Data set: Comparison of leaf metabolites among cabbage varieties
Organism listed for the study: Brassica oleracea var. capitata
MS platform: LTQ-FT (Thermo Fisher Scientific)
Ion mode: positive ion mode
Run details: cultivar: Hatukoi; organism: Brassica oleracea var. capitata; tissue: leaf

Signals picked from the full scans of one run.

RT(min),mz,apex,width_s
11.86,198.185,9.2e3,16
11.86,810.953,7.1e3,18
11.90,236.184,3.7e4,125
11.93,1146.752,2.6e4,14
11.93,540.946,2.5e4,32
11.93,249.206,1.3e4,24
11.93,1124.679,9.0e3,20
11.93,297.034,8.7e3,8
11.97,297.039,5.6e4,13
11.97,297.036,1.5e4,32
11.97,611.214,8.8e3,14
11.97,177.105,8.5e3,18
12.00,248.034,1.4e4,11
12.05,132.101,2.2e4,16
12.05,614.206,1.4e4,11
12.05,224.185,1.2e4,11
12.08,380.300,2.3e4,12
12.08,755.062,9.9e3,59
12.11,1233.792,4.2e4,14
12.11,223.485,2.0e4,14
12.11,810.437,1.6e4,24
12.11,132.101,1.4e4,20
12.14,132.102,5.6e4,7
12.14,173.127,5.4e4,14
12.14,1495.801,3.0e4,22
12.14,384.219,1.9e4,14
12.14,610.296,1.4e4,43
12.17,1232.789,3.4e4,15
12.17,319.150,2.5e4,13
12.17,377.032,1.4e4,18
12.20,263.138,4.1e4,11
12.23,182.081,5.2e4,10
12.23,379.038,4.3e4,185
12.23,282.137,3.0e4,8
12.27,223.107,5.6e4,10
12.27,149.074,1.2e4,10
12.30,378.039,2.7e4,43
12.30,541.280,1.4e4,12
12.30,664.228,1.4e4,10
12.30,1119.662,9.5e3,11
12.30,641.270,8.1e3,14
12.33,236.184,3.4e4,17
12.33,818.913,1.3e4,10
12.40,610.210,2.6e4,31
12.40,249.206,1.5e4,26
12.46,416.193,4.3e4,10
12.46,164.074,2.6e4,10
12.46,298.186,1.6e4,16
12.51,275.110,1.5e4,14
12.51,810.456,1.2e4,17
12.51,611.265,7.2e3,14
12.54,173.126,5.8e4,13
12.54,173.127,5.4e4,10
12.54,380.299,3.3e4,10
12.54,1232.788,3.2e4,13
12.54,381.035,1.9e4,12
12.54,1140.653,1.7e4,12
12.57,132.102,2.8e4,7
12.57,223.485,1.1e4,25
12.60,380.300,2.6e4,5
12.60,610.273,2.1e4,50
12.60,753.065,1.5e4,39
12.63,266.232,2.8e4,15
12.63,610.260,2.1e4,424
12.66,612.208,4.6e4,28
12.66,611.214,1.1e4,29
12.66,469.348,8.7e3,22
12.69,381.035,1.7e4,12
12.69,324.207,1.1e4,17
12.74,1147.756,2.5e4,21
12.74,551.350,1.8e4,14
12.74,382.029,1.5e4,29
12.77,469.353,4.9e4,19
12.77,298.186,4.8e4,8
12.77,253.124,3.9e4,10
12.77,275.110,2.0e4,7
12.77,558.160,1.8e4,7
12.77,224.185,9.9e3,43
12.79,1139.650,1.4e4,42
12.79,294.264,1.2e4,29
12.79,811.878,7.6e3,49
12.82,323.069,3.6e4,8
12.82,1146.752,3.1e4,70
12.82,298.186,2.7e4,7
12.86,249.206,1.8e4,23
12.86,268.061,1.2e4,18
12.89,198.185,1.2e4,11
12.89,173.129,8.9e3,11
12.89,274.006,8.2e3,21
12.92,469.353,5.5e4,22
12.92,796.271,2.5e4,11
12.92,391.284,1.0e4,47
13.01,798.246,1.5e4,7
13.04,269.812,7.1e3,16
13.08,382.029,1.3e4,24
13.14,470.357,3.0e4,114
13.14,541.281,1.6e4,36
13.19,391.284,1.0e4,31
13.23,359.752,8.6e3,30
13.26,519.181,5.0e4,8
13.26,207.159,7.0e3,47
13.29,612.289,7.2e3,44
13.33,381.035,1.7e4,34
13.33,382.029,1.2e4,24
13.33,274.006,9.5e3,13
13.45,249.206,1.4e4,26
13.48,268.061,1.5e4,33
13.48,607.265,1.2e4,80
13.48,236.180,8.5e3,81
13.52,381.035,1.7e4,15
13.52,294.263,1.4e4,36
13.52,198.185,1.1e4,29
13.55,508.148,2.3e4,16
13.55,360.131,2.2e4,11
13.55,324.207,1.2e4,19
13.55,726.360,7.6e3,31
13.58,551.853,1.6e4,65
13.58,274.006,1.1e4,11
13.67,198.185,1.1e4,18
13.67,309.997,1.0e4,21
13.67,1121.731,8.5e3,31
13.67,495.114,7.5e3,59
13.70,360.132,5.3e4,11
13.70,294.264,1.3e4,22
13.70,268.061,1.3e4,15
13.70,819.414,8.8e3,37
13.70,308.269,8.2e3,66
13.74,274.006,9.8e3,28
13.77,249.206,1.5e4,22
13.77,320.133,8.8e3,17
13.80,540.946,3.5e4,137
13.80,380.037,9.4e3,34
13.85,610.296,1.1e4,18
13.85,613.211,7.2e3,41
13.88,328.160,4.5e4,9
13.88,381.035,1.7e4,13
13.88,812.418,1.1e4,52
13.92,508.148,2.1e4,8
13.92,328.088,1.4e4,18
13.92,546.277,7.5e3,22
13.92,657.265,7.4e3,17
13.95,391.284,1.2e4,35
13.95,198.185,1.1e4,8
13.98,224.185,1.4e4,59
13.98,268.061,9.8e3,39
14.01,551.351,2.7e4,81
14.01,308.000,1.2e4,50
14.01,294.263,1.1e4,11
14.01,195.087,8.8e3,16
14.06,267.097,1.4e4,9
14.10,382.029,1.5e4,32
14.10,612.289,7.4e3,30
14.13,376.042,2.8e4,270
14.13,539.620,1.1e4,36
14.13,206.084,1.0e4,8
14.13,359.747,9.8e3,23
14.16,328.088,3.3e4,10
14.16,226.071,2.7e4,13
14.16,310.077,1.8e4,10
14.16,442.098,1.5e4,10
14.16,811.903,1.1e4,52
14.20,489.160,2.2e4,11
14.23,274.006,9.3e3,39
14.23,269.812,8.5e3,36
14.28,381.035,1.8e4,24
14.28,365.191,1.6e4,9
14.28,320.134,1.5e4,20
14.31,337.160,2.9e4,20
14.34,474.106,2.4e4,13
14.34,223.492,7.0e3,22
14.38,337.160,2.5e4,13
14.38,224.185,1.4e4,50
14.38,540.604,1.0e4,20
14.38,391.283,9.1e3,8
14.41,551.351,2.2e4,10
14.41,324.207,1.0e4,42
14.50,266.232,3.4e4,125
14.50,380.236,9.8e3,11
14.50,810.955,7.2e3,15
14.53,499.116,1.7e4,13
14.53,482.083,1.6e4,9
14.53,191.121,1.6e4,17
14.53,377.032,9.4e3,126
14.53,1073.335,9.0e3,11
14.53,309.997,8.1e3,37
14.56,521.094,1.0e4,15
14.60,163.090,1.8e4,10
14.63,382.029,1.7e4,40
14.63,311.140,9.9e3,8
14.66,311.142,5.2e4,11
14.66,166.084,4.2e4,9
14.66,1266.772,2.8e4,10
14.66,1101.736,8.0e3,37
14.69,166.085,5.4e4,9
14.69,381.035,2.1e4,25
14.69,1495.795,1.8e4,38
14.74,469.353,3.4e4,20
14.74,647.168,1.8e4,12
14.74,630.117,1.3e4,10
14.77,198.185,1.1e4,25
